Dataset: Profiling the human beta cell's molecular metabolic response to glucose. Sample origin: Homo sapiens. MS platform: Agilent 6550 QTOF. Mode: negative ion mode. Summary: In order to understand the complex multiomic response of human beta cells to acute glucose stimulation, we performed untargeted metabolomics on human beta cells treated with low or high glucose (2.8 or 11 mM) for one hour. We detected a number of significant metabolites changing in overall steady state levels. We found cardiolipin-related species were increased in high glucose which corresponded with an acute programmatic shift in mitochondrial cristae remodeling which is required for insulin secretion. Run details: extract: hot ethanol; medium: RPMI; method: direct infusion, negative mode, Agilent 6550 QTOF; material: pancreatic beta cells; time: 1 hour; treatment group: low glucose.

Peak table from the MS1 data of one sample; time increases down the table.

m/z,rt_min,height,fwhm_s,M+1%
667.453,0.29,7.8e3,6,-
658.182,0.29,7.5e3,4,-
249.149,0.31,8.0e3,18,-
145.050,0.31,7.3e3,8,-
681.468,0.31,5.8e3,6,-
145.087,0.32,5.6e3,16,-
894.942,0.33,5.9e3,12,-
373.066,0.33,5.0e3,4,-
144.991,0.34,6.3e3,9,-
197.978,0.34,4.8e3,8,-
201.112,0.34,4.1e3,14,-
133.923,0.35,7.0e3,10,-
173.118,0.35,6.7e3,16,-
156.980,0.35,6.3e3,8,-
84.011,0.35,6.0e3,8,-
149.097,0.35,4.6e3,14,-
131.071,0.35,3.4e3,14,-
185.076,0.37,7.5e3,17,-
730.953,0.37,5.3e3,16,-
159.066,0.37,4.7e3,15,-
102.931,0.37,4.3e3,12,-
220.146,0.37,3.1e3,8,-
244.985,0.38,6.2e3,15,-
187.969,0.38,5.6e3,15,-
219.175,0.38,4.8e3,15,-
117.973,0.38,4.3e3,12,-
225.018,0.38,4.3e3,12,-
189.040,0.38,4.2e3,13,-
331.982,0.38,3.2e3,12,-
200.927,0.38,3.1e3,6,-
174.986,0.38,2.9e3,4,-
293.197,0.39,7.6e3,17,-
246.019,0.39,7.4e3,12,-
199.094,0.39,4.4e3,14,-
582.959,0.39,3.9e3,14,-
165.019,0.39,2.3e3,12,-
830.945,0.39,2.2e3,12,-
138.965,0.40,5.5e3,15,-
65.001,0.40,5.0e3,13,-
281.986,0.40,3.8e3,11,-
